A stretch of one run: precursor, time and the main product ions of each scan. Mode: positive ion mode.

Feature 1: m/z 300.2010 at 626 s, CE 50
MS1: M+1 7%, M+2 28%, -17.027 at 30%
70.7660 100
79.7240 97
73.6694 97
61.3392 94
105.2142 93
72.2689 92
74.8131 91
59.2070 85

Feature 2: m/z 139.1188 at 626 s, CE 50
139.1228 100
92.1102 14
111.0920 7
98.0962 5
70.0650 4
97.0758 4
131.9090 3

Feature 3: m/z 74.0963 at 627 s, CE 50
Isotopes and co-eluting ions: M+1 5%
74.0963 100
46.0650 10

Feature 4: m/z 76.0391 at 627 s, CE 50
76.0395 100
76.0619 75

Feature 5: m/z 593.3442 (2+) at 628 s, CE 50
179.0104 100
701.8073 90
181.6499 90
309.9944 87

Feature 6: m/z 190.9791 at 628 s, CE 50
76.2900 100
75.7174 94
79.5448 81

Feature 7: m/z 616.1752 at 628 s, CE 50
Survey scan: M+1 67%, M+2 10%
616.1814 100
557.1638 84
498.1499 82
497.1446 52
483.1292 28
68.0689 23
313.3898 22

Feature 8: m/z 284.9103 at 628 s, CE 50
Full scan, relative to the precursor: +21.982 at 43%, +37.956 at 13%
239.7545 100
250.7154 89
64.1177 86

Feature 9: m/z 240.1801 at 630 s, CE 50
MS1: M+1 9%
88.1216 100
118.1142 97
73.9652 93
186.9674 89
99.9465 87
51.0191 87
67.0571 86
138.9174 86
201.9865 84
102.1199 84
91.0477 83
113.9855 79
154.1439 79
172.1567 78
197.2110 78
209.8926 77
200.9405 75
95.8712 75
196.8504 74
52.9776 74
180.0266 74
154.1854 72

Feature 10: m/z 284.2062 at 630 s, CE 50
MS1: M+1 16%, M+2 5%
106.4622 100
94.3689 96
64.5848 95
77.7581 93
67.0080 92
144.9123 89
60.1110 88
146.1002 86
55.3977 80
53.1802 78
76.7088 78

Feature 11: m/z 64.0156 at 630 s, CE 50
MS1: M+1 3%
53.3421 100
40.7671 87
51.5453 86

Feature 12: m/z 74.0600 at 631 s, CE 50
46.0651 100
74.0604 8

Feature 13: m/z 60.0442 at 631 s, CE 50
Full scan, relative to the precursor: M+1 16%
60.0443 100
43.0178 33
42.0337 3
46.4671 1
42.7756 1

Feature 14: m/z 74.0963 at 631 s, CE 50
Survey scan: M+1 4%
74.0964 100
46.0651 11

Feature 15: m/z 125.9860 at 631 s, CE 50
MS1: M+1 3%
108.0441 100
57.8185 84

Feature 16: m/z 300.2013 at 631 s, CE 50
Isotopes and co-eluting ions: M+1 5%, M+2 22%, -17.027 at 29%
183.5065 100
86.4486 96
241.4663 90
179.6706 90
53.3917 86
220.4909 85

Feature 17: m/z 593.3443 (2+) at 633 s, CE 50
279.5308 100
623.0609 81
446.4964 79
458.5581 76

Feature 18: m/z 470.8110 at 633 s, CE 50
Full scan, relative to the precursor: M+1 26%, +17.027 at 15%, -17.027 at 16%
396.7833 100
255.2649 75
168.9117 66
59.0730 66

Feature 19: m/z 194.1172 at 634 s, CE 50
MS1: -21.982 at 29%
135.0438 100
194.1172 51
107.0489 26
58.0651 22

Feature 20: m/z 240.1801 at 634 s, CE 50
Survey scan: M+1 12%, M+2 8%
71.6082 100
87.2119 95
132.7267 94
60.1709 87
62.3252 86
66.3200 85
74.4549 83

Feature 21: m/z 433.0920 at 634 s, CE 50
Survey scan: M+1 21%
365.1049 100
191.9342 65
78.0386 59
86.0243 59

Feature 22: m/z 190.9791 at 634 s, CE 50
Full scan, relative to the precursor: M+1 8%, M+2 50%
55.4469 100
87.3033 91
95.7296 84
116.0719 84
91.4031 74

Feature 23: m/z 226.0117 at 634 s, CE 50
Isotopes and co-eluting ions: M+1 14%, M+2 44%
52.7794 100
148.2256 88
95.7219 87
58.5184 84
50.1967 84

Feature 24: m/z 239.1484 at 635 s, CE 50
89.0598 100
131.1183 71
84.0806 46
152.0374 46
70.0652 45
88.0756 45
65.9459 34
100.0758 34
203.1494 30

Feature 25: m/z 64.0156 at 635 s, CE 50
44.2342 100
59.7285 97
56.0075 79

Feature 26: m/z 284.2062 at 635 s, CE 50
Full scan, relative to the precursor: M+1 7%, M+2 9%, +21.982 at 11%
103.9134 100
208.0798 95
122.0275 91
101.8860 88
75.9705 86
59.0494 84
115.0706 84
216.9403 83
83.1178 79
234.0856 79
170.9075 76
191.2190 76
157.1994 74
192.2421 74
58.0358 74
125.8301 74
135.9674 72
133.1207 70
169.9892 70
51.9982 69

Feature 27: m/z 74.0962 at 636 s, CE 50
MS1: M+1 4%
74.0963 100
46.0650 10

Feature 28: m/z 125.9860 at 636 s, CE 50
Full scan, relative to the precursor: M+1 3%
108.0446 100
84.9595 80

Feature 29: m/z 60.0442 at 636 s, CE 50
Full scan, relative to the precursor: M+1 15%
60.0443 100
43.0178 36
42.0337 2

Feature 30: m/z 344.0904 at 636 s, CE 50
344.0911 100
326.0820 40
225.0681 36
90.5414 34
240.5825 33
74.4371 31
85.8003 31

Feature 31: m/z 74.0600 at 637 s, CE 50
46.0651 100
74.0602 7

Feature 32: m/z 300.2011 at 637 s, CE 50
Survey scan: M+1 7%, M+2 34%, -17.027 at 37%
89.0600 100
228.4245 96
82.5511 95

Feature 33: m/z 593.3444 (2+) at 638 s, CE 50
693.3051 100
372.8175 95
132.8907 94
219.6600 93
513.1470 89
126.4280 86
124.2788 84

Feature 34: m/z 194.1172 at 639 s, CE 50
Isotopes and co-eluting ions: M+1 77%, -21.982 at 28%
135.0438 100
194.1164 42
58.0650 29
107.0493 20
74.9168 10

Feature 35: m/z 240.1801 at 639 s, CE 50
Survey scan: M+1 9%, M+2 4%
121.6155 100
72.3448 93
177.2897 91
114.9063 87

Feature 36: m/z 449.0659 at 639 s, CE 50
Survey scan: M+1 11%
178.6971 100
358.4363 90
53.3230 89
162.1620 86
64.2495 85
86.9093 80
264.4180 80

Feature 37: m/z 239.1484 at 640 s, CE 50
131.1172 100
70.0650 95
89.0594 92
88.0756 69
152.0378 58
81.0794 43
177.9336 41
78.9998 36

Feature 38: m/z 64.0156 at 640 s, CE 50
60.5441 100
55.5078 83
45.1078 82
54.8778 81
48.0348 80
55.3680 75

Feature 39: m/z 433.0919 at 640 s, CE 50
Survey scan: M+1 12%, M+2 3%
365.1052 100
193.8778 72
88.0996 68
390.9464 56

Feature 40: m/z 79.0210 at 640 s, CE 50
79.0210 100
48.5619 11

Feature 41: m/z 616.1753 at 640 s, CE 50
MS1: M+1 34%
498.1507 100
557.1665 67
616.1761 63
497.1452 33
468.1048 29
187.1497 27
309.7654 27
406.9535 25
293.2098 25

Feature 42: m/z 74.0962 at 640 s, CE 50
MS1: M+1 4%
74.0963 100
46.0650 10

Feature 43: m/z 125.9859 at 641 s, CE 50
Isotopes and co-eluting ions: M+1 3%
108.0446 100
75.9180 57
61.9255 50
103.0459 50

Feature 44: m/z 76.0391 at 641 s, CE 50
61.7858 100
40.6279 80
50.1917 72
40.3209 72
45.3186 65

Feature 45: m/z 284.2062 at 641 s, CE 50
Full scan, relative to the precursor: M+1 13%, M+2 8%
105.3528 100
104.4598 98
60.2410 94
87.4616 89
65.5825 89
220.2235 84
61.6255 82
54.6380 81
101.3789 77

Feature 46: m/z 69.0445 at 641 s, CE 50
69.0446 100
42.2763 14
55.8142 13
54.1531 12

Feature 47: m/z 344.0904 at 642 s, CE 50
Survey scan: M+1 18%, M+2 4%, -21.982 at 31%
344.0915 100
234.3692 64
133.3489 62
125.3839 60
94.4511 57
190.6610 55
214.9335 52
71.4059 52
165.0632 50
160.5384 49

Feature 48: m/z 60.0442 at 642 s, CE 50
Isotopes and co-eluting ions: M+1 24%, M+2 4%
60.0443 100
43.0178 34
42.0338 2
58.5132 1

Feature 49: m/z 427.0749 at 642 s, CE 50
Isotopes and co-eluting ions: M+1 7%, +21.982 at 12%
84.0717 100
270.8794 100
367.5644 98
94.6470 96
73.9037 88

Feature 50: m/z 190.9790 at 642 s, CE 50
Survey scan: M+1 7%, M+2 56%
142.3798 100
47.2452 91
52.4150 91
130.7075 83

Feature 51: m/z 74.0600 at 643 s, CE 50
46.0651 100
74.0602 6

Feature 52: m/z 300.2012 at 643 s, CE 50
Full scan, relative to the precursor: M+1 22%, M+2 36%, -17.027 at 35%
83.1234 100
53.3738 88

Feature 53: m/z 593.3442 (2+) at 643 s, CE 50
147.6673 100
205.1881 89
330.8284 89
441.1882 89
633.4197 87
853.5704 86
180.3921 84
404.7948 76

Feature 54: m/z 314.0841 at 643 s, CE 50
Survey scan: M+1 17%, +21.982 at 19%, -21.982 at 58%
87.1498 100
54.5686 95
90.5696 90
85.4632 88
178.9743 88
72.2386 84
62.2839 79

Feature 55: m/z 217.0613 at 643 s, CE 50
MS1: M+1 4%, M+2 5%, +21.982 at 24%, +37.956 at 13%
217.0633 100
101.9626 64
196.0938 59
143.9636 55

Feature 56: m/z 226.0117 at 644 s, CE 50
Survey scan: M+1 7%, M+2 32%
180.8306 100
65.5163 87
50.4077 86
87.1151 85
52.4499 82
73.0546 76

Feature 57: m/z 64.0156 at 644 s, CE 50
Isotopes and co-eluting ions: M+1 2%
51.8529 100
42.4624 84

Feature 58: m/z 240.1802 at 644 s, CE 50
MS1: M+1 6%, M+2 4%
79.1499 100
136.6932 90
75.1344 89
122.0248 87
58.8026 86

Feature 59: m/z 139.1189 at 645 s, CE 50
92.1103 100
111.0916 54
70.0652 39
121.0395 36
98.0965 34
96.0813 26

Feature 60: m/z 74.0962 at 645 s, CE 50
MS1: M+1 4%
74.0963 100
46.0650 12

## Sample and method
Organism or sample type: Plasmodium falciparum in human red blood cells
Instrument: Thermo Orbitrap Exploris 240
Health: infected
Strain: PfD7-GFP
Treatment: vehicle (DMSO)
Material: red blood cells
Time: 8 h
This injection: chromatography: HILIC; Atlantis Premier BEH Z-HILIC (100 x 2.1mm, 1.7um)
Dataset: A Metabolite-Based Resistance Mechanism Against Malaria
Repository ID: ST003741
